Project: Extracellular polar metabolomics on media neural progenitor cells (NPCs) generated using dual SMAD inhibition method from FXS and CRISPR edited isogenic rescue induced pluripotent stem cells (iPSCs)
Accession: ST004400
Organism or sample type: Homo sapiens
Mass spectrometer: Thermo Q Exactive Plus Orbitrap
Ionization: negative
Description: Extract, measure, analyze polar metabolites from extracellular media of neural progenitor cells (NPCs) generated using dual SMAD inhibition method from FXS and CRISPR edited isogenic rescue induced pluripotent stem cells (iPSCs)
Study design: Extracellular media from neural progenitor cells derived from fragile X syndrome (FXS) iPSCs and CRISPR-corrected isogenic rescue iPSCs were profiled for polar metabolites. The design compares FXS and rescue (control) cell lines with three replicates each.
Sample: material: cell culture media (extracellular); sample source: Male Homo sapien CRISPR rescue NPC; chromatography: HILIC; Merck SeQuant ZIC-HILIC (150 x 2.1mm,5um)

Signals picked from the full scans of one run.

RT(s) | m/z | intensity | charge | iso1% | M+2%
159 | 312.223 | 1.0e5 | - | - | -
159 | 221.104 | 5.9e4 | - | - | -
161 | 94.003 | 3.2e5 | - | - | -
161 | 104.974 | 2.9e5 | - | - | -
161 | 138.030 | 2.5e5 | - | - | -
161 | 191.093 | 2.3e5 | - | - | -
161 | 169.051 | 1.6e5 | - | - | -
161 | 104.024 | 1.6e5 | - | - | -
161 | 212.075 | 1.4e5 | - | - | -
161 | 84.027 | 1.0e5 | - | - | -
161 | 117.045 | 1.0e5 | - | - | -
161 | 199.081 | 8.8e4 | - | - | -
161 | 115.029 | 8.1e4 | - | - | -
161 | 207.088 | 6.9e4 | - | - | -
162 | 142.947 | 8.2e5 | - | - | -
162 | 95.024 | 5.9e5 | - | - | -
162 | 177.077 | 5.0e5 | - | - | -
162 | 160.062 | 4.3e5 | - | - | -
162 | 135.055 | 3.7e5 | - | - | -
162 | 210.078 | 3.5e5 | - | - | -
162 | 97.039 | 3.3e5 | - | - | -
162 | 185.082 | 3.2e5 | - | - | -
162 | 119.060 | 3.2e5 | - | - | -
162 | 96.055 | 2.8e5 | - | - | -
162 | 203.093 | 2.8e5 | - | - | -
162 | 134.071 | 2.8e5 | - | - | -
162 | 161.082 | 2.7e5 | - | - | -
162 | 135.066 | 2.7e5 | - | - | -
162 | 165.077 | 2.5e5 | - | - | -
162 | 131.070 | 2.5e5 | - | - | -
162 | 162.077 | 2.3e5 | - | - | -
162 | 151.062 | 2.2e5 | - | - | -
162 | 193.072 | 2.0e5 | - | - | -
162 | 164.082 | 1.9e5 | - | - | -
162 | 156.056 | 1.8e5 | - | - | -
162 | 167.057 | 1.8e5 | - | - | -
162 | 142.040 | 1.7e5 | - | - | -
162 | 176.046 | 1.6e5 | - | - | -
162 | 113.034 | 1.6e5 | - | - | -
162 | 199.062 | 1.5e5 | - | - | -
162 | 162.030 | 1.5e5 | - | - | -
162 | 168.041 | 1.5e5 | - | - | -
162 | 144.945 | 1.4e5 | - | - | -
162 | 199.073 | 1.4e5 | - | - | -
162 | 176.082 | 1.4e5 | - | - | -
162 | 211.073 | 1.4e5 | - | - | -
162 | 127.039 | 1.4e5 | - | - | -
162 | 94.040 | 1.4e5 | - | - | -
162 | 188.093 | 1.3e5 | - | - | -
162 | 122.071 | 1.3e5 | - | - | -
162 | 165.978 | 1.2e5 | - | - | -
162 | 118.003 | 1.2e5 | - | - | -
162 | 364.271 | 1.0e5 | 1 | 16 | -
162 | 93.044 | 1.0e5 | - | - | -
162 | 154.086 | 1.0e5 | - | - | -
162 | 153.066 | 1.0e5 | - | - | -
162 | 190.062 | 1.0e5 | - | - | -
162 | 178.072 | 9.2e4 | - | - | -
162 | 125.071 | 8.4e4 | - | - | -
162 | 271.095 | 6.6e4 | - | - | -
162 | 253.145 | 6.4e4 | - | - | -
162 | 254.116 | 5.9e4 | - | - | -
163 | 185.111 | 1.3e5 | - | - | -
163 | 94.992 | 1.0e5 | - | - | -
163 | 96.983 | 9.1e4 | - | - | -
165 | 111.044 | 6.4e4 | - | - | -
166 | 181.991 | 5.5e5 | - | - | -
166 | 134.006 | 3.7e5 | - | - | -
168 | 141.066 | 1.2e5 | - | - | -
168 | 100.998 | 1.2e5 | - | - | -
168 | 181.071 | 7.5e4 | - | - | -
168 | 122.043 | 6.9e4 | - | - | -
168 | 221.067 | 6.8e4 | - | - | -
168 | 261.134 | 5.9e4 | - | - | -
169 | 116.070 | 1.2e5 | - | - | -
169 | 177.041 | 1.1e5 | - | - | -
169 | 99.044 | 8.4e4 | - | - | -
169 | 156.066 | 6.5e4 | - | - | -
171 | 115.039 | 8.2e5 | - | - | -
171 | 139.006 | 1.6e5 | - | - | -
171 | 194.939 | 1.5e5 | - | - | -
171 | 137.986 | 9.1e4 | - | - | -
171 | 134.041 | 6.5e4 | - | - | -
172 | 103.998 | 6.1e4 | - | - | -
173 | 116.927 | 7.8e5 | - | - | -
173 | 205.072 | 1.2e5 | - | - | -
173 | 180.077 | 9.3e4 | - | - | -
173 | 123.030 | 9.1e4 | - | - | -
173 | 149.054 | 7.4e4 | - | - | -
175 | 120.065 | 4.7e5 | - | - | -
175 | 101.059 | 2.9e5 | - | - | -
175 | 137.939 | 1.5e5 | - | - | -
175 | 147.030 | 1.2e5 | - | - | -
175 | 146.024 | 1.1e5 | - | - | -
175 | 108.032 | 1.0e5 | - | - | -
175 | 115.029 | 9.2e4 | - | - | -
175 | 172.051 | 8.5e4 | - | - | -
175 | 92.032 | 8.2e4 | - | - | -
175 | 148.039 | 8.0e4 | - | - | -
175 | 131.043 | 8.0e4 | - | - | -
